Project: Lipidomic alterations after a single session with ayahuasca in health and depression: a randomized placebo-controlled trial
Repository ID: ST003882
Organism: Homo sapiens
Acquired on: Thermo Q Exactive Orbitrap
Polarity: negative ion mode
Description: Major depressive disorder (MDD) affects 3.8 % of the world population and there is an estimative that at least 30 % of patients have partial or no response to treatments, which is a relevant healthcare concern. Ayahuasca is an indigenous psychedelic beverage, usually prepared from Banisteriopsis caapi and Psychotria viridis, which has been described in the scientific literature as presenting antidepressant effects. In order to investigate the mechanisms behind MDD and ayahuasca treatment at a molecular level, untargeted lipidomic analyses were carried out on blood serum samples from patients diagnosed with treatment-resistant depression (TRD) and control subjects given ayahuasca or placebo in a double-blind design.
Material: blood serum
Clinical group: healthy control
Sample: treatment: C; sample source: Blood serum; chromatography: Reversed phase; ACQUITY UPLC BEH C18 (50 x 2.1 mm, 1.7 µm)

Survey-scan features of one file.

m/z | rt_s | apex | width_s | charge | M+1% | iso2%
365.2462 | 313 | 3.6e5 | 5 | - | - | -
216.9161 | 313 | 1.3e5 | 8 | - | - | -
367.2434 | 313 | 1.1e5 | 4 | - | - | -
300.2625 | 313 | 9.1e4 | 22 | - | - | -
113.0608 | 314 | 9.8e4 | 120 | - | - | -
161.0455 | 314 | 8.0e4 | 31 | - | - | -
147.9701 | 314 | 7.6e4 | 7 | - | - | -
424.8561 | 314 | 7.5e4 | 14 | - | - | -
465.2728 | 314 | 1.2e5 | 4 | - | - | -
285.2071 | 314 | 7.9e4 | 9 | - | - | -
375.2932 | 314 | 7.8e4 | 22 | - | - | -
379.0035 | 314 | 7.5e4 | 6 | - | - | -
233.9786 | 315 | 7.1e4 | 6 | - | - | -
467.2860 | 316 | 2.4e5 | 64 | - | - | -
146.9597 | 316 | 1.2e5 | 11 | - | - | -
457.9983 | 316 | 1.0e5 | 10 | - | - | -
391.3160 | 316 | 9.4e4 | 34 | - | - | -
189.9795 | 316 | 7.0e4 | 15 | - | - | -
140.9735 | 317 | 1.0e5 | 5 | - | - | -
237.9505 | 317 | 7.1e4 | 10 | - | - | -
251.1483 | 317 | 9.6e4 | 10 | - | - | -
229.1442 | 318 | 8.9e4 | 72 | - | - | -
572.8042 | 318 | 6.9e4 | 7 | - | - | -
249.1495 | 319 | 8.7e4 | 46 | - | - | -
256.9578 | 319 | 7.6e4 | 10 | - | - | -
255.1238 | 320 | 7.7e4 | 38 | - | - | -
229.1078 | 320 | 8.1e4 | 6 | - | - | -
221.0665 | 320 | 7.5e4 | 6 | - | - | -
131.0614 | 322 | 7.1e4 | 21 | - | - | -
157.0355 | 323 | 7.8e4 | 24 | - | - | -
216.9178 | 323 | 1.5e5 | 60 | - | - | -
216.9883 | 324 | 1.6e5 | 35 | - | - | -
140.9722 | 324 | 1.3e5 | 65 | - | - | -
218.9632 | 324 | 9.8e4 | 31 | - | - | -
136.8630 | 324 | 8.5e4 | 11 | - | - | -
343.1761 | 324 | 7.6e4 | 32 | - | - | -
517.0033 | 324 | 7.3e4 | 5 | - | - | -
157.0505 | 325 | 1.0e5 | 29 | - | - | -
233.9785 | 325 | 9.7e4 | 38 | - | - | -
129.0193 | 325 | 8.8e4 | 21 | - | - | -
100.9336 | 325 | 8.7e4 | 7 | - | - | -
403.2336 | 325 | 8.6e4 | 10 | - | - | -
188.9718 | 325 | 8.4e4 | 20 | - | - | -
300.2625 | 325 | 8.4e4 | 20 | - | - | -
283.1916 | 325 | 7.8e4 | 4 | - | - | -
250.9814 | 325 | 4.3e5 | 33 | - | - | -
513.3020 | 325 | 2.9e5 | 6 | 1 | 32 | -
265.1478 | 325 | 1.6e5 | 10 | - | - | -
248.0799 | 325 | 1.6e5 | 8 | - | - | -
201.0768 | 325 | 1.3e5 | 20 | - | - | -
452.0720 | 325 | 1.2e5 | 4 | - | - | -
257.1395 | 325 | 1.1e5 | 10 | - | - | -
183.0047 | 325 | 7.8e4 | 9 | - | - | -
172.1060 | 325 | 7.4e4 | 46 | - | - | -
303.1448 | 325 | 7.0e4 | 15 | - | - | -
115.9207 | 326 | 3.7e5 | 18 | - | - | -
591.2799 | 326 | 2.9e5 | 5 | 1 | 44 | -
252.9786 | 326 | 2.3e5 | 18 | - | - | -
369.3008 | 326 | 1.5e5 | 15 | - | - | -
470.2606 | 326 | 1.5e5 | 17 | - | - | -
207.0120 | 326 | 1.3e5 | 21 | - | - | -
445.2573 | 326 | 1.2e5 | 9 | - | - | -
234.9757 | 326 | 1.1e5 | 20 | - | - | -
313.1651 | 326 | 1.1e5 | 34 | - | - | -
301.1656 | 326 | 1.0e5 | 74 | - | - | -
185.0276 | 326 | 1.0e5 | 8 | - | - | -
425.0531 | 326 | 9.3e4 | 7 | - | - | -
315.1812 | 326 | 8.9e4 | 9 | - | - | -
389.0846 | 327 | 2.3e5 | 5 | - | - | -
392.2653 | 327 | 2.1e5 | 7 | - | - | -
302.9989 | 327 | 1.4e5 | 39 | - | - | -
531.2841 | 327 | 1.4e5 | 10 | - | - | -
116.9286 | 327 | 1.2e5 | 6 | - | - | -
417.3220 | 327 | 1.2e5 | 19 | - | - | -
329.1606 | 327 | 1.2e5 | 18 | - | - | -
372.2752 | 327 | 1.1e5 | 4 | - | - | -
616.3258 | 327 | 1.1e5 | 19 | - | - | -
408.8699 | 327 | 1.1e5 | 12 | - | - | -
122.0328 | 327 | 9.9e4 | 68 | - | - | -
387.2026 | 327 | 9.1e4 | 15 | - | - | -
319.0335 | 327 | 9.1e4 | 7 | - | - | -
423.3842 | 327 | 9.0e4 | 119 | - | - | -
203.0925 | 327 | 8.5e4 | 7 | - | - | -
445.2426 | 327 | 8.2e4 | 12 | - | - | -
213.0153 | 327 | 8.1e4 | 4 | - | - | -
229.1080 | 327 | 8.0e4 | 11 | - | - | -
118.9183 | 327 | 8.0e4 | 10 | - | - | -
255.1601 | 327 | 7.9e4 | 5 | - | - | -
142.0120 | 327 | 7.6e4 | 17 | - | - | -
341.1963 | 327 | 7.2e4 | 17 | - | - | -
280.9740 | 328 | 3.6e5 | 10 | - | - | -
618.2982 | 328 | 3.4e5 | 6 | 1 | 47 | 18
141.0116 | 328 | 2.7e5 | 37 | - | - | -
282.9712 | 328 | 1.9e5 | 8 | - | - | -
366.9934 | 328 | 1.8e5 | 24 | - | - | -
442.9796 | 328 | 1.7e5 | 10 | - | - | -
389.4912 | 328 | 1.7e5 | 6 | - | - | -
465.2726 | 328 | 1.5e5 | 44 | - | - | -
125.0431 | 328 | 1.2e5 | 7 | - | - | -
139.0070 | 328 | 1.1e5 | 15 | - | - | -
381.3373 | 328 | 1.1e5 | 34 | - | - | -
415.2336 | 328 | 9.6e4 | 38 | - | - | -
585.5097 | 328 | 9.4e4 | 4 | - | - | -
194.9280 | 328 | 9.3e4 | 15 | - | - | -
413.2203 | 328 | 8.8e4 | 32 | - | - | -
116.0798 | 328 | 8.3e4 | 17 | - | - | -
534.8201 | 328 | 8.2e4 | 8 | - | - | -
118.0411 | 328 | 7.9e4 | 68 | - | - | -
431.2283 | 328 | 7.8e4 | 35 | - | - | -
540.3212 | 328 | 4.5e5 | 9 | 1 | 45 | -
471.2819 | 328 | 2.5e5 | 7 | - | - | -
593.2768 | 328 | 1.4e5 | 6 | - | - | -
173.0454 | 328 | 1.1e5 | 53 | - | - | -
510.3286 | 328 | 1.1e5 | 6 | - | - | -
299.1497 | 328 | 9.7e4 | 21 | - | - | -
403.1970 | 328 | 9.3e4 | 14 | - | - | -
149.0094 | 328 | 8.6e4 | 9 | - | - | -
223.0277 | 328 | 8.6e4 | 13 | - | - | -
131.0614 | 328 | 7.9e4 | 28 | - | - | -
193.0868 | 328 | 7.7e4 | 6 | - | - | -
245.1030 | 328 | 7.3e4 | 8 | - | - | -
169.0169 | 328 | 7.3e4 | 23 | - | - | -
140.9862 | 328 | 7.3e4 | 9 | - | - | -
300.0813 | 329 | 1.2e5 | 14 | - | - | -
301.0106 | 329 | 1.1e5 | 17 | - | - | -
327.1807 | 329 | 1.1e5 | 26 | - | - | -
461.2391 | 329 | 7.2e4 | 5 | - | - | -
159.9754 | 329 | 6.8e4 | 10 | - | - | -
538.9984 | 330 | 1.8e5 | 110 | - | - | -
134.8651 | 330 | 1.7e5 | 15 | - | - | -
373.1865 | 330 | 1.0e5 | 109 | - | - | -
259.1187 | 330 | 9.7e4 | 91 | - | - | -
183.0329 | 330 | 8.6e4 | 16 | - | - | -
217.0209 | 330 | 8.3e4 | 17 | - | - | -
215.1651 | 330 | 7.2e4 | 18 | - | - | -
251.1481 | 330 | 7.2e4 | 29 | - | - | -
145.0869 | 331 | 9.3e4 | 7 | - | - | -
127.0764 | 331 | 8.2e4 | 48 | - | - | -
375.1660 | 331 | 7.8e4 | 19 | - | - | -
227.0924 | 331 | 6.8e4 | 15 | - | - | -
261.1345 | 331 | 8.7e4 | 4 | - | - | -
146.9710 | 332 | 1.3e5 | 21 | - | - | -
357.1918 | 332 | 9.5e4 | 23 | - | - | -
224.0233 | 332 | 9.5e4 | 37 | - | - | -
457.9983 | 332 | 8.1e4 | 11 | - | - | -
146.9182 | 332 | 7.5e4 | 114 | - | - | -
275.0262 | 333 | 9.1e4 | 18 | - | - | -
141.0087 | 333 | 7.9e4 | 6 | - | - | -
372.8654 | 333 | 7.0e4 | 15 | - | - | -
406.9359 | 334 | 7.5e4 | 16 | - | - | -
141.0626 | 334 | 1.2e5 | 47 | - | - | -
430.8353 | 334 | 9.3e4 | 33 | - | - | -
221.9992 | 334 | 9.1e4 | 10 | - | - | -
225.1494 | 334 | 7.7e4 | 22 | - | - | -
149.0606 | 334 | 7.7e4 | 9 | - | - | -
352.9485 | 336 | 7.6e4 | 29 | - | - | -
334.8966 | 336 | 2.1e5 | 117 | - | - | -
219.9990 | 336 | 7.8e4 | 22 | - | - | -
249.1496 | 336 | 7.7e4 | 21 | - | - | -
253.1444 | 336 | 7.7e4 | 68 | - | - | -
237.9505 | 336 | 7.5e4 | 47 | - | - | -
243.1601 | 337 | 1.3e5 | 37 | - | - | -
141.0117 | 338 | 2.3e5 | 24 | - | - | -
255.1238 | 338 | 8.8e4 | 18 | - | - | -
123.0564 | 338 | 8.3e4 | 22 | - | - | -
223.0280 | 338 | 7.0e4 | 7 | - | - | -
142.9097 | 339 | 9.3e4 | 74 | - | - | -
445.2432 | 339 | 8.0e4 | 24 | - | - | -
136.8630 | 339 | 7.9e4 | 8 | - | - | -
389.1818 | 339 | 7.6e4 | 10 | - | - | -
385.9704 | 339 | 1.2e5 | 16 | - | - | -
146.9598 | 339 | 1.1e5 | 15 | - | - | -
116.0798 | 339 | 7.0e4 | 13 | - | - | -
285.2072 | 340 | 8.3e4 | 40 | - | - | -
331.1763 | 341 | 8.3e4 | 16 | - | - | -
189.0073 | 341 | 8.0e4 | 50 | - | - | -
415.2336 | 341 | 7.5e4 | 15 | - | - | -
387.2024 | 342 | 7.1e4 | 10 | - | - | -
271.2281 | 342 | 1.1e5 | 40 | - | - | -
189.9795 | 342 | 7.4e4 | 32 | - | - | -
591.2793 | 342 | 7.0e4 | 9 | - | - | -
415.3064 | 343 | 1.2e5 | 7 | - | - | -
142.0121 | 344 | 7.5e4 | 26 | - | - | -
508.8127 | 344 | 7.3e4 | 6 | - | - | -
391.3156 | 345 | 1.0e5 | 32 | - | - | -
316.9250 | 345 | 9.0e4 | 24 | - | - | -
428.9148 | 345 | 9.4e4 | 39 | - | - | -
183.0047 | 345 | 8.3e4 | 62 | - | - | -
424.8558 | 345 | 7.7e4 | 17 | - | - | -
301.1293 | 345 | 7.0e4 | 5 | - | - | -
283.1915 | 345 | 6.9e4 | 15 | - | - | -
141.0115 | 346 | 2.6e5 | 15 | - | - | -
146.9597 | 346 | 1.2e5 | 6 | - | - | -
343.1759 | 346 | 9.0e4 | 38 | - | - | -
227.0924 | 346 | 7.9e4 | 38 | - | - | -
157.0355 | 346 | 7.4e4 | 29 | - | - | -
597.2173 | 347 | 1.1e5 | 21 | - | - | -
168.0301 | 347 | 8.0e4 | 19 | - | - | -
217.0139 | 348 | 3.4e5 | 86 | - | - | -
373.8974 | 348 | 1.7e5 | 101 | - | - | -
569.2229 | 348 | 8.3e4 | 10 | - | - | -
689.5568 | 348 | 8.1e4 | 4 | - | - | -
421.2988 | 348 | 7.9e4 | 7 | - | - | -
167.0712 | 348 | 7.0e4 | 13 | - | - | -
431.2281 | 348 | 9.6e4 | 32 | - | - | -
118.9183 | 348 | 7.4e4 | 15 | - | - | -
523.2567 | 348 | 7.3e4 | 5 | - | - | -
253.1445 | 349 | 7.6e4 | 35 | - | - | -
442.8664 | 350 | 1.1e5 | 43 | - | - | -
161.0454 | 350 | 9.7e4 | 19 | - | - | -
113.0244 | 351 | 7.2e4 | 8 | - | - | -
129.0193 | 352 | 9.1e4 | 55 | - | - | -
216.9199 | 353 | 1.3e5 | 7 | - | - | -
112.0016 | 353 | 1.1e5 | 27 | - | - | -
271.1189 | 353 | 9.3e4 | 44 | - | - | -
157.9941 | 353 | 6.9e4 | 11 | - | - | -
221.0666 | 354 | 9.2e4 | 4 | - | - | -
257.1761 | 354 | 8.3e4 | 8 | - | - | -
229.1079 | 354 | 8.0e4 | 15 | - | - | -
319.0337 | 354 | 7.8e4 | 7 | - | - | -
239.0936 | 354 | 6.9e4 | 5 | - | - | -
532.9813 | 355 | 1.2e5 | 41 | - | - | -
257.2395 | 355 | 9.8e4 | 52 | - | - | -
139.0070 | 355 | 7.4e4 | 15 | - | - | -
283.1913 | 355 | 7.3e4 | 7 | - | - | -
408.8696 | 356 | 1.2e5 | 26 | - | - | -
369.3008 | 356 | 9.5e4 | 15 | - | - | -
413.2205 | 356 | 7.9e4 | 13 | - | - | -
206.9803 | 356 | 7.8e4 | 20 | - | - | -
817.5782 | 356 | 7.4e4 | 9 | - | - | -
327.2539 | 356 | 7.0e4 | 5 | - | - | -
332.8837 | 356 | 6.8e4 | 9 | - | - | -
451.8754 | 356 | 6.8e4 | 14 | - | - | -
257.1030 | 357 | 9.6e4 | 48 | - | - | -
140.9862 | 357 | 6.9e4 | 7 | - | - | -
141.0112 | 358 | 2.6e5 | 15 | - | - | -
146.9598 | 358 | 1.3e5 | 11 | - | - | -
179.0713 | 358 | 7.1e4 | 9 | - | - | -
217.0900 | 359 | 1.1e5 | 7 | - | - | -
125.0431 | 359 | 9.3e4 | 21 | - | - | -
475.2548 | 359 | 6.8e4 | 7 | - | - | -
217.1080 | 359 | 9.5e4 | 88 | - | - | -
415.3066 | 360 | 1.6e5 | 10 | - | - | -
270.8985 | 360 | 1.1e5 | 38 | - | - | -
219.9990 | 360 | 8.2e4 | 8 | - | - | -
230.0280 | 360 | 8.1e4 | 103 | - | - | -
255.1239 | 360 | 8.1e4 | 10 | - | - | -
298.1565 | 360 | 6.9e4 | 16 | - | - | -
146.9710 | 361 | 1.2e5 | 11 | - | - | -
117.0557 | 361 | 1.0e5 | 157 | - | - | -
213.0157 | 361 | 7.0e4 | 7 | - | - | -
183.0330 | 362 | 7.3e4 | 10 | - | - | -
131.0614 | 362 | 7.3e4 | 5 | - | - | -
213.0768 | 362 | 7.2e4 | 11 | - | - | -
301.1292 | 362 | 7.2e4 | 7 | - | - | -
169.0169 | 362 | 7.1e4 | 6 | - | - | -
435.8608 | 362 | 7.0e4 | 11 | - | - | -
344.9988 | 363 | 1.2e5 | 8 | - | - | -
176.9809 | 363 | 1.1e5 | 45 | - | - | -
331.1763 | 363 | 7.8e4 | 19 | - | - | -
517.0030 | 363 | 7.0e4 | 15 | - | - | -
123.0565 | 363 | 6.9e4 | 8 | - | - | -
217.0891 | 364 | 1.3e5 | 4 | - | - | -
271.2280 | 364 | 9.7e4 | 34 | - | - | -
194.9280 | 364 | 9.4e4 | 77 | - | - | -
372.8653 | 364 | 9.0e4 | 18 | - | - | -
290.9059 | 364 | 8.0e4 | 29 | - | - | -
309.2799 | 364 | 1.6e5 | 9 | - | - | -
334.9926 | 364 | 8.1e4 | 4 | - | - | -
428.9148 | 364 | 7.8e4 | 30 | - | - | -
153.0921 | 364 | 7.6e4 | 19 | - | - | -
116.0798 | 364 | 7.6e4 | 16 | - | - | -
407.2818 | 364 | 6.9e4 | 8 | - | - | -
375.1660 | 365 | 7.6e4 | 24 | - | - | -
275.0263 | 366 | 1.0e5 | 57 | - | - | -
275.1501 | 366 | 7.0e4 | 9 | - | - | -
413.2201 | 367 | 7.2e4 | 6 | - | - | -
141.0114 | 367 | 2.8e5 | 15 | - | - | -
197.9631 | 367 | 2.0e5 | 113 | - | - | -
259.1552 | 367 | 9.1e4 | 105 | - | - | -
255.1238 | 367 | 8.8e4 | 24 | - | - | -
327.2542 | 367 | 8.4e4 | 7 | - | - | -
149.0606 | 367 | 8.3e4 | 35 | - | - | -
303.1450 | 367 | 7.4e4 | 12 | - | - | -
146.9718 | 368 | 1.4e5 | 30 | - | - | -
356.9768 | 368 | 8.7e4 | 24 | - | - | -
393.9047 | 369 | 1.2e5 | 43 | - | - | -
817.5785 | 369 | 7.2e4 | 7 | - | - | -
336.8938 | 370 | 1.0e5 | 54 | - | - | -
157.0505 | 370 | 7.3e4 | 24 | - | - | -
424.8563 | 370 | 6.8e4 | 22 | - | - | -
465.3418 | 370 | 1.6e5 | 37 | - | - | -
372.8653 | 370 | 8.5e4 | 4 | - | - | -
433.2080 | 370 | 7.4e4 | 13 | - | - | -
188.8975 | 371 | 2.1e5 | 113 | - | - | -
175.0974 | 371 | 7.5e4 | 52 | - | - | -
490.8727 | 372 | 8.1e4 | 34 | - | - | -
417.3221 | 372 | 7.6e4 | 3 | - | - | -
313.2385 | 372 | 7.5e4 | 7 | - | - | -
118.0411 | 373 | 9.3e4 | 10 | - | - | -
345.1555 | 373 | 9.0e4 | 46 | - | - | -
168.0301 | 373 | 8.5e4 | 18 | - | - | -
329.1604 | 373 | 8.0e4 | 17 | - | - | -
136.8630 | 373 | 7.1e4 | 8 | - | - | -
389.1816 | 373 | 6.8e4 | 8 | - | - | -
190.8945 | 373 | 1.7e5 | 75 | - | - | -
401.2179 | 373 | 1.0e5 | 72 | - | - | -
457.9983 | 373 | 1.0e5 | 60 | - | - | -
604.3616 | 373 | 9.0e4 | 9 | - | - | -
415.2336 | 373 | 7.4e4 | 10 | - | - | -
131.0614 | 373 | 7.0e4 | 16 | - | - | -
141.0111 | 374 | 2.6e5 | 14 | - | - | -
146.9597 | 374 | 1.1e5 | 7 | - | - | -
333.1553 | 374 | 7.8e4 | 38 | - | - | -
209.0042 | 375 | 8.4e4 | 13 | - | - | -
290.9058 | 375 | 7.4e4 | 21 | - | - | -
356.9766 | 376 | 1.1e5 | 12 | - | - | -
225.1495 | 376 | 9.7e4 | 16 | - | - | -
215.1652 | 376 | 7.3e4 | 40 | - | - | -
189.9796 | 378 | 7.7e4 | 21 | - | - | -
403.1970 | 378 | 6.8e4 | 13 | - | - | -
276.9313 | 378 | 1.1e5 | 116 | - | - | -
424.8561 | 378 | 9.4e4 | 26 | - | - | -
122.0247 | 378 | 7.0e4 | 7 | - | - | -
216.9888 | 379 | 1.5e5 | 88 | - | - | -
355.0105 | 379 | 8.7e4 | 37 | - | - | -
410.1629 | 379 | 8.3e4 | 13 | - | - | -
391.3155 | 380 | 1.0e5 | 36 | - | - | -
364.9280 | 380 | 8.8e4 | 95 | - | - | -
218.9632 | 380 | 7.9e4 | 20 | - | - | -
403.3064 | 381 | 2.9e5 | 7 | 1 | 27 | -
146.9598 | 381 | 1.3e5 | 10 | - | - | -
169.0169 | 381 | 1.0e5 | 19 | - | - | -
406.9361 | 381 | 7.7e4 | 49 | - | - | -
237.9504 | 381 | 7.5e4 | 19 | - | - | -
140.9863 | 381 | 6.8e4 | 5 | - | - | -
216.9163 | 382 | 1.4e5 | 26 | - | - | -
155.1077 | 382 | 9.6e4 | 149 | - | - | -
142.0120 | 382 | 9.0e4 | 51 | - | - | -
127.0764 | 382 | 8.4e4 | 87 | - | - | -
329.1606 | 382 | 8.3e4 | 6 | - | - | -
241.1808 | 383 | 9.7e4 | 81 | - | - | -
479.3228 | 384 | 6.9e4 | 29 | - | - | -
211.9314 | 385 | 6.9e4 | 17 | - | - | -
301.1292 | 386 | 8.8e4 | 10 | - | - | -
183.0329 | 386 | 7.4e4 | 18 | - | - | -
233.9785 | 387 | 9.2e4 | 80 | - | - | -
136.0165 | 387 | 7.1e4 | 7 | - | - | -
141.0610 | 387 | 1.2e5 | 113 | - | - | -
289.9086 | 387 | 1.2e5 | 77 | - | - | -
591.2796 | 387 | 8.2e4 | 6 | - | - | -
147.0131 | 387 | 7.1e4 | 115 | - | - | -
148.9701 | 388 | 2.7e5 | 118 | - | - | -
217.0876 | 388 | 1.4e5 | 88 | - | - | -
249.1495 | 388 | 9.2e4 | 29 | - | - | -
122.0248 | 388 | 7.9e4 | 6 | - | - | -
543.2288 | 388 | 7.4e4 | 14 | - | - | -
165.0408 | 389 | 8.0e4 | 18 | - | - | -
224.0232 | 389 | 7.9e4 | 51 | - | - | -
188.9718 | 390 | 8.0e4 | 36 | - | - | -
251.1481 | 390 | 7.0e4 | 7 | - | - | -
245.1029 | 390 | 7.0e4 | 24 | - | - | -
343.1758 | 391 | 8.1e4 | 9 | - | - | -
375.1661 | 391 | 8.1e4 | 29 | - | - | -
279.0393 | 391 | 7.5e4 | 7 | - | - | -
229.0445 | 391 | 7.0e4 | 45 | - | - | -
139.0765 | 391 | 7.0e4 | 15 | - | - | -
286.9508 | 391 | 7.0e4 | 13 | - | - | -
403.1970 | 391 | 6.9e4 | 13 | - | - | -
146.9717 | 392 | 1.3e5 | 20 | - | - | -
157.9941 | 392 | 7.4e4 | 24 | - | - | -
139.0070 | 392 | 6.9e4 | 24 | - | - | -
230.9344 | 392 | 8.4e4 | 6 | - | - | -
171.0663 | 392 | 8.0e4 | 75 | - | - | -
469.3109 | 393 | 7.5e4 | 25 | - | - | -
444.8632 | 393 | 7.3e4 | 5 | - | - | -
141.0112 | 394 | 2.5e5 | 17 | - | - | -
140.9732 | 394 | 1.1e5 | 15 | - | - | -
435.8608 | 394 | 9.8e4 | 11 | - | - | -
209.0043 | 394 | 7.1e4 | 19 | - | - | -
130.9921 | 395 | 1.4e5 | 140 | - | - | -
216.9190 | 395 | 1.3e5 | 10 | - | - | -
283.1550 | 395 | 8.1e4 | 7 | - | - | -
140.9862 | 395 | 7.2e4 | 24 | - | - | -
298.1564 | 395 | 7.5e4 | 24 | - | - | -
294.1793 | 396 | 7.5e4 | 7 | - | - | -
348.8756 | 397 | 1.6e5 | 110 | - | - | -
255.9605 | 398 | 8.3e4 | 79 | - | - | -
141.0112 | 398 | 2.6e5 | 27 | - | - | -
157.0505 | 398 | 8.9e4 | 20 | - | - | -
253.1443 | 398 | 8.1e4 | 26 | - | - | -
146.9597 | 399 | 1.3e5 | 17 | - | - | -
225.1133 | 399 | 1.1e5 | 43 | - | - | -
163.0400 | 399 | 1.1e5 | 30 | - | - | -
431.2284 | 399 | 8.5e4 | 35 | - | - | -
153.0920 | 399 | 8.2e4 | 36 | - | - | -
327.2540 | 399 | 6.9e4 | 4 | - | - | -
225.1495 | 400 | 7.6e4 | 21 | - | - | -
345.1552 | 400 | 6.8e4 | 23 | - | - | -
161.0455 | 401 | 6.9e4 | 24 | - | - | -
